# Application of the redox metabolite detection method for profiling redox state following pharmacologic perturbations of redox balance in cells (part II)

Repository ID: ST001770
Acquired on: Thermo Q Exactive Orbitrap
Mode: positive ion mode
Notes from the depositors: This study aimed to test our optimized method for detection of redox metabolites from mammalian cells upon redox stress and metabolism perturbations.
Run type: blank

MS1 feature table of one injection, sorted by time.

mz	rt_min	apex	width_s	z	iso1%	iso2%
190.050	16.22	3.0e4	33	-	-	-
344.034	16.22	2.8e4	31	-	-	-
346.031	16.22	2.7e4	11	-	-	-
180.159	16.22	2.6e4	22	-	-	-
185.154	16.25	4.1e4	66	-	-	-
384.403	16.25	3.4e4	18	-	-	-
157.979	16.25	3.2e4	9	-	-	-
240.924	16.25	3.1e4	13	-	-	-
174.112	16.25	2.5e4	15	-	-	-
180.945	16.25	2.4e4	13	-	-	-
289.273	16.25	2.3e4	11	-	-	-
277.179	16.29	4.3e4	35	-	-	-
344.227	16.29	4.1e4	20	-	-	-
100.076	16.29	4.1e4	79	-	-	-
167.034	16.29	2.9e4	13	-	-	-
255.232	16.29	2.7e4	18	-	-	-
300.201	16.33	4.5e4	74	-	-	-
365.207	16.33	3.9e4	9	-	-	-
223.180	16.33	3.2e4	20	-	-	-
180.102	16.36	3.9e4	68	-	-	-
106.086	16.36	3.9e4	20	-	-	-
194.154	16.36	3.8e4	59	-	-	-
130.086	16.36	3.7e4	26	-	-	-
200.164	16.36	3.6e4	22	-	-	-
109.101	16.36	3.4e4	15	-	-	-
400.862	16.36	3.4e4	31	-	-	-
291.640	16.36	3.4e4	18	-	-	-
168.069	16.36	3.3e4	9	-	-	-
201.030	16.36	3.1e4	26	-	-	-
240.943	16.36	3.1e4	9	-	-	-
403.305	16.36	2.9e4	9	-	-	-
278.268	16.36	2.9e4	13	-	-	-
162.099	16.36	2.5e4	15	-	-	-
193.122	16.36	2.4e4	9	-	-	-
115.075	16.36	2.3e4	9	-	-	-
198.128	16.40	4.5e4	74	-	-	-
186.185	16.40	2.8e4	24	-	-	-
112.967	16.40	2.6e4	9	-	-	-
283.959	16.44	3.2e4	9	-	-	-
281.970	16.44	2.7e4	20	-	-	-
171.100	16.47	4.4e4	35	-	-	-
258.922	16.47	4.2e4	53	-	-	-
145.019	16.47	3.6e4	24	-	-	-
127.112	16.47	3.2e4	15	-	-	-
244.940	16.47	2.8e4	22	-	-	-
223.169	16.47	2.5e4	15	-	-	-
187.097	16.47	2.3e4	11	-	-	-
256.165	16.47	2.3e4	9	-	-	-
198.113	16.51	3.9e4	57	-	-	-
183.149	16.51	3.8e4	9	-	-	-
398.874	16.51	3.5e4	24	-	-	-
201.160	16.51	2.5e4	11	-	-	-
158.118	16.51	2.5e4	15	-	-	-
247.983	16.55	4.2e4	110	-	-	-
326.146	16.55	4.0e4	57	-	-	-
344.228	16.55	3.5e4	18	-	-	-
240.943	16.55	3.3e4	11	-	-	-
212.164	16.55	3.2e4	81	-	-	-
100.039	16.55	3.1e4	20	-	-	-
193.122	16.55	2.9e4	18	-	-	-
128.071	16.55	2.8e4	11	-	-	-
278.269	16.55	2.8e4	24	-	-	-
72.081	16.55	2.4e4	20	-	-	-
177.149	16.58	4.3e4	64	-	-	-
134.955	16.58	3.7e4	46	-	-	-
396.929	16.58	3.6e4	24	-	-	-
179.064	16.58	3.3e4	33	-	-	-
174.013	16.58	2.9e4	15	-	-	-
211.096	16.58	2.7e4	11	-	-	-
157.086	16.58	2.7e4	20	-	-	-
241.216	16.58	2.7e4	15	-	-	-
340.915	16.58	2.6e4	18	-	-	-
286.212	16.58	2.5e4	9	-	-	-
209.190	16.58	2.3e4	9	-	-	-
254.994	16.62	4.3e4	28	-	-	-
300.903	16.62	3.7e4	22	-	-	-
217.107	16.62	3.2e4	24	-	-	-
178.035	16.62	2.6e4	9	-	-	-
186.944	16.62	2.4e4	11	-	-	-
290.269	16.66	4.0e4	88	-	-	-
199.996	16.66	3.8e4	59	-	-	-
232.169	16.66	3.1e4	24	-	-	-
238.948	16.66	2.9e4	20	-	-	-
247.165	16.66	2.7e4	9	-	-	-
74.060	16.69	3.4e4	24	-	-	-
173.117	16.69	2.7e4	11	-	-	-
165.091	16.69	2.5e4	11	-	-	-
281.970	16.69	2.2e4	9	-	-	-
100.039	16.73	3.7e4	11	-	-	-
162.099	16.73	3.1e4	9	-	-	-
313.934	16.73	2.8e4	9	-	-	-
275.940	16.73	2.7e4	9	-	-	-
298.927	16.73	2.3e4	9	-	-	-
129.091	16.73	2.0e4	11	-	-	-
182.165	16.76	4.1e4	15	-	-	-
464.373	16.76	4.1e4	68	-	-	-
106.086	16.76	3.4e4	39	-	-	-
100.076	16.76	3.2e4	18	-	-	-
180.945	16.76	2.9e4	48	-	-	-
141.051	16.76	2.5e4	11	-	-	-
